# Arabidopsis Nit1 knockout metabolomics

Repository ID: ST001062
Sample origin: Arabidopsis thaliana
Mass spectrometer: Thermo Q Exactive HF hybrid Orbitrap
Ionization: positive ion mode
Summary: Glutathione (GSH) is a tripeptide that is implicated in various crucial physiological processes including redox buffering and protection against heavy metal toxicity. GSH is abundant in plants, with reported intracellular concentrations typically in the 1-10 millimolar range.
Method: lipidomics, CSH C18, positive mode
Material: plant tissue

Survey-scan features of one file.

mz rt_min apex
817.543 3.63 3.2e5
756.554 3.63 3.1e5
463.379 3.63 3.0e5
708.461 3.63 2.0e6
806.509 3.63 1.7e6
420.774 3.64 5.3e5
533.385 3.64 4.7e5
730.443 3.64 4.7e5
401.342 3.64 3.2e5
301.141 3.65 3.2e6
436.343 3.65 1.2e6
413.267 3.66 2.4e6
822.514 3.66 1.4e6
680.511 3.66 1.2e6
827.469 3.66 1.2e6
805.488 3.66 9.2e5
955.593 3.66 5.8e5
685.466 3.66 5.2e5
583.437 3.66 5.1e5
783.445 3.66 4.3e5
801.459 3.66 3.3e5
545.457 3.66 2.0e6
837.480 3.66 5.8e5
794.533 3.66 4.4e5
804.540 3.66 3.7e5
849.452 3.66 3.5e5
859.462 3.66 2.9e5
772.550 3.67 3.0e6
832.526 3.67 2.3e6
455.350 3.67 9.1e5
398.374 3.67 6.2e5
281.165 3.67 6.0e5
800.580 3.67 5.5e5
788.540 3.67 5.3e5
688.493 3.67 4.9e5
383.400 3.68 1.9e6
950.636 3.68 1.2e6
697.659 3.68 1.1e6
321.316 3.68 9.9e5
382.380 3.68 9.6e5
848.531 3.68 8.2e5
355.368 3.68 7.8e5
853.485 3.68 6.2e5
194.121 3.68 4.0e5
831.503 3.68 3.9e5
476.329 3.68 3.9e5
168.916 3.68 3.3e5
214.146 3.68 3.2e5
410.778 3.69 3.4e6
820.550 3.69 3.0e6
571.473 3.69 9.0e5
571.437 3.69 8.2e5
276.199 3.69 2.9e5
774.565 3.69 2.6e6
214.102 3.69 1.3e6
425.802 3.69 7.7e5
219.048 3.69 7.6e5
952.600 3.69 7.5e5
791.529 3.70 3.5e6
778.524 3.70 3.1e6
589.483 3.70 3.0e6
163.133 3.70 1.6e6
957.556 3.70 1.3e6
786.573 3.70 1.3e6
850.597 3.70 1.3e6
805.461 3.70 9.7e5
840.547 3.70 7.1e5
845.504 3.70 6.9e5
607.494 3.70 4.3e5
796.547 3.70 3.8e5
214.031 3.70 2.9e5
758.499 3.71 2.1e6
787.500 3.71 1.3e6
569.458 3.71 1.1e6
714.508 3.71 9.9e5
763.455 3.71 7.9e5
789.511 3.71 6.6e5
741.471 3.71 4.1e5
324.217 3.72 1.9e6
786.505 3.72 9.3e5
793.488 3.72 6.4e5
187.058 3.72 5.6e5
435.348 3.72 5.2e5
782.540 3.72 5.1e5
302.145 3.72 4.3e5
798.566 3.72 1.3e6
702.215 3.72 1.2e6
931.540 3.72 8.9e5
734.498 3.72 3.5e5
824.581 3.72 3.1e5
401.784 3.72 2.9e5
784.550 3.73 1.2e6
885.478 3.73 8.4e5
212.075 3.73 4.1e5
863.497 3.74 2.7e6
236.168 3.74 2.0e6
599.468 3.74 4.8e5
505.401 3.74 4.2e5
474.431 3.74 4.1e5
810.566 3.74 3.5e5
538.448 3.74 3.4e5
857.519 3.74 2.7e6
879.501 3.74 2.1e6
730.503 3.74 1.7e6
403.300 3.74 1.2e6
156.113 3.74 8.7e5
583.437 3.74 4.3e5
214.074 3.76 5.3e5
533.415 3.76 3.1e5
901.481 3.76 3.1e5
772.550 3.77 3.3e6
726.508 3.77 1.5e6
567.421 3.77 7.9e5
206.090 3.77 7.8e5
613.427 3.77 7.7e5
776.581 3.77 7.5e5
832.607 3.77 6.4e5
784.514 3.77 6.2e5
684.430 3.77 5.9e5
389.135 3.77 4.9e5
816.539 3.77 4.6e5
646.445 3.77 3.9e5
778.505 3.77 3.2e5
214.109 3.77 2.9e5
306.279 3.77 2.7e6
409.329 3.77 2.2e6
404.374 3.77 1.3e6
757.551 3.77 1.2e6
722.513 3.77 1.1e6
808.550 3.77 1.1e6
387.347 3.77 1.0e6
431.352 3.77 6.4e5
714.508 3.77 5.9e5
784.484 3.77 4.5e5
860.601 3.77 3.8e5
595.473 3.77 3.5e5
842.509 3.77 3.2e5
383.368 3.78 2.9e6
580.458 3.78 2.7e6
776.523 3.78 1.0e6
366.264 3.78 1.0e6
506.422 3.78 6.8e5
404.778 3.78 6.5e5
820.521 3.78 5.1e5
1147.837 3.79 3.8e5
408.774 3.79 3.4e5
585.412 3.80 3.0e6
559.437 3.80 8.5e5
545.457 3.80 7.9e5
759.445 3.80 6.4e5
796.550 3.80 6.3e5
766.547 3.80 4.2e5
739.454 3.80 4.0e5
717.471 3.80 2.9e5
734.498 3.80 8.8e5
957.556 3.80 8.7e5
421.322 3.80 5.2e5
233.112 3.80 5.1e5
952.600 3.80 4.9e5
765.469 3.80 4.9e5
214.071 3.80 4.1e5
724.491 3.80 3.4e5
836.529 3.80 2.9e5
216.095 3.81 8.8e5
632.396 3.81 4.5e5
214.106 3.82 6.1e5
160.023 3.82 4.8e5
722.478 3.82 4.0e5
795.502 3.82 3.3e5
441.298 3.83 1.6e6
760.513 3.83 1.0e6
464.374 3.83 8.2e5
782.498 3.83 8.1e5
884.556 3.83 7.0e5
571.473 3.83 5.6e5
214.080 3.83 1.6e6
131.163 3.83 1.3e6
232.120 3.83 1.3e6
236.074 3.83 9.4e5
188.127 3.83 9.2e5
188.133 3.83 5.3e5
813.513 3.83 5.1e5
949.530 3.83 4.2e5
188.378 3.83 4.0e5
809.559 3.84 4.8e5
233.385 3.84 3.7e5
1004.550 3.84 3.1e5
214.148 3.84 3.0e5
804.540 3.85 6.0e5
209.081 3.85 3.2e5
791.541 3.86 3.8e6
818.555 3.86 3.3e6
785.459 3.86 2.0e6
830.554 3.86 6.0e5
309.243 3.88 2.7e6
146.611 3.88 2.0e6
305.211 3.88 1.9e6
469.280 3.88 1.7e6
146.614 3.88 1.5e6
128.062 3.88 1.5e6
353.269 3.88 1.5e6
261.221 3.88 1.3e6
146.364 3.88 3.8e6
337.274 3.88 2.6e6
515.373 3.88 2.0e6
489.358 3.89 1.8e6
333.243 3.89 1.7e6
597.487 3.89 1.7e6
191.886 3.89 6.2e5
475.342 3.90 2.4e6
129.070 3.90 6.6e5
304.213 3.91 2.2e6
195.133 3.92 2.6e6
153.372 3.93 5.8e5
775.537 3.94 2.1e6
238.908 3.95 2.2e6
153.368 3.95 8.0e5
710.477 3.95 2.0e6
982.645 3.95 1.5e6
757.526 3.95 8.5e5
822.566 3.96 3.4e6
630.510 3.96 1.0e6
359.316 3.96 6.6e5
411.786 3.97 2.6e6
216.095 3.97 1.2e6
208.631 3.97 9.9e5
208.637 3.97 6.3e5
208.882 3.97 4.6e5
792.526 3.97 7.8e5
419.295 3.97 4.7e5
752.532 3.98 1.4e6
445.368 3.98 1.2e6
831.596 3.98 7.7e5
462.395 3.99 2.0e6
185.868 3.99 1.5e6
465.261 3.99 1.2e6
725.476 3.99 9.2e5
507.272 3.99 7.1e5
186.119 3.99 5.6e5
186.124 3.99 3.5e5
391.225 3.99 2.9e5
608.526 4.00 5.7e5
142.869 4.00 2.6e6
190.376 4.00 2.4e6
311.258 4.00 1.8e6
415.225 4.00 1.8e6
190.381 4.00 1.7e6
143.116 4.00 1.7e6
143.120 4.00 1.2e6
185.874 4.00 9.7e5
774.563 4.00 8.4e5
447.252 4.00 7.8e5
489.262 4.00 5.6e5
190.631 4.00 4.3e5
787.524 4.01 2.4e6
830.594 4.01 2.1e6
901.549 4.01 7.7e5
159.011 4.01 6.9e5
212.633 4.01 5.8e5
587.458 4.01 3.3e5
424.794 4.02 3.0e6
214.100 4.02 8.8e5
808.550 4.02 6.0e5
143.372 4.02 4.0e5
366.374 4.02 2.9e6
413.378 4.02 8.1e5
784.550 4.03 3.6e6
876.561 4.03 3.3e6
907.523 4.03 2.4e6
750.507 4.03 2.3e6
184.120 4.03 2.1e6
184.125 4.03 1.3e6
433.332 4.03 1.1e6
942.617 4.03 1.1e6
184.371 4.03 1.0e6
1079.597 4.03 9.2e5
341.306 4.03 7.0e5
923.517 4.03 6.9e5
184.376 4.03 6.5e5
844.571 4.03 6.2e5
583.415 4.03 4.7e5
817.545 4.03 4.6e5
338.342 4.04 7.2e5
408.774 4.04 3.8e5
214.102 4.04 1.3e6
217.089 4.04 9.2e5
159.031 4.04 7.6e5
232.120 4.05 1.2e6
392.779 4.05 9.4e5
200.074 4.05 6.6e5
806.543 4.05 5.4e5
214.106 4.05 5.3e5
160.023 4.05 5.2e5
214.147 4.05 3.1e5
860.557 4.06 3.3e6
599.504 4.06 2.5e6
877.565 4.06 1.4e6
859.534 4.06 1.0e6
855.500 4.06 8.2e5
156.113 4.06 8.0e5
376.343 4.06 5.5e5
802.596 4.06 5.3e5
947.571 4.06 5.0e5
182.128 4.06 4.4e5
780.517 4.06 4.1e5
739.473 4.06 3.5e5
785.461 4.06 3.5e5
835.544 4.06 3.3e5
959.572 4.07 2.9e6
236.168 4.07 1.7e6
795.503 4.07 1.0e6
599.468 4.07 9.9e5
366.264 4.07 7.6e5
160.076 4.07 5.6e5
881.517 4.07 5.4e5
436.343 4.07 5.4e5
187.058 4.07 5.1e5
563.468 4.07 4.9e5
390.763 4.07 4.2e5
818.534 4.07 4.1e5
540.235 4.07 4.1e5
437.411 4.07 4.0e5
209.081 4.07 3.8e5
144.175 4.07 3.3e5
410.779 4.07 1.5e6
622.445 4.07 5.9e5
258.098 4.07 5.1e5
214.074 4.07 4.7e5
214.080 4.08 1.6e6
214.078 4.08 1.3e6
219.048 4.08 6.5e5
597.489 4.08 3.5e5
726.508 4.09 3.7e5
939.550 4.10 3.6e6
324.217 4.10 1.7e6
780.481 4.10 1.2e6
722.535 4.10 1.1e6
771.495 4.10 9.5e5
300.145 4.10 9.1e5
350.255 4.10 6.8e5
832.571 4.10 5.9e5
858.587 4.10 5.8e5
761.462 4.10 5.2e5
242.121 4.10 5.0e5
478.390 4.10 4.4e5
786.531 4.10 3.8e5
744.508 4.10 3.7e5
191.071 4.10 3.2e5
802.462 4.10 3.2e5
769.567 4.10 3.1e5
301.141 4.10 2.3e6
748.549 4.10 1.1e6
561.452 4.10 9.1e5
413.267 4.10 6.9e5
798.565 4.10 4.9e5
698.476 4.10 4.6e5
228.105 4.10 4.6e5
800.580 4.10 3.9e5
308.208 4.10 3.3e5
212.075 4.11 3.2e5
776.521 4.12 2.5e6
403.771 4.12 1.9e6
194.154 4.12 1.8e6
206.090 4.12 7.2e5
171.149 4.12 4.7e5
194.121 4.12 3.4e5
129.102 4.12 3.1e5
214.071 4.12 3.1e5
935.572 4.13 3.1e6
806.533 4.13 1.6e6
750.506 4.13 7.5e5
408.773 4.13 4.9e5
816.541 4.13 5.0e5
832.609 4.14 1.5e6
724.492 4.14 1.4e6
893.590 4.14 1.1e6
968.632 4.14 1.1e6
776.232 4.14 8.0e5
182.128 4.14 7.1e5
777.233 4.14 6.8e5
247.167 4.14 5.6e5
783.457 4.14 4.7e5
802.596 4.14 4.6e5
182.133 4.14 4.3e5
182.379 4.14 3.7e5
866.578 4.14 3.3e5
191.130 4.14 3.2e5
789.544 4.15 1.4e6
467.278 4.15 6.9e5
186.377 4.15 4.3e5
846.622 4.15 4.1e5
727.492 4.16 7.9e5
806.558 4.16 7.5e5
190.629 4.16 3.2e6
143.369 4.16 2.6e6
188.631 4.16 2.1e6
190.634 4.16 1.9e6
415.225 4.16 1.9e6
904.599 4.16 1.8e6
143.373 4.16 1.7e6
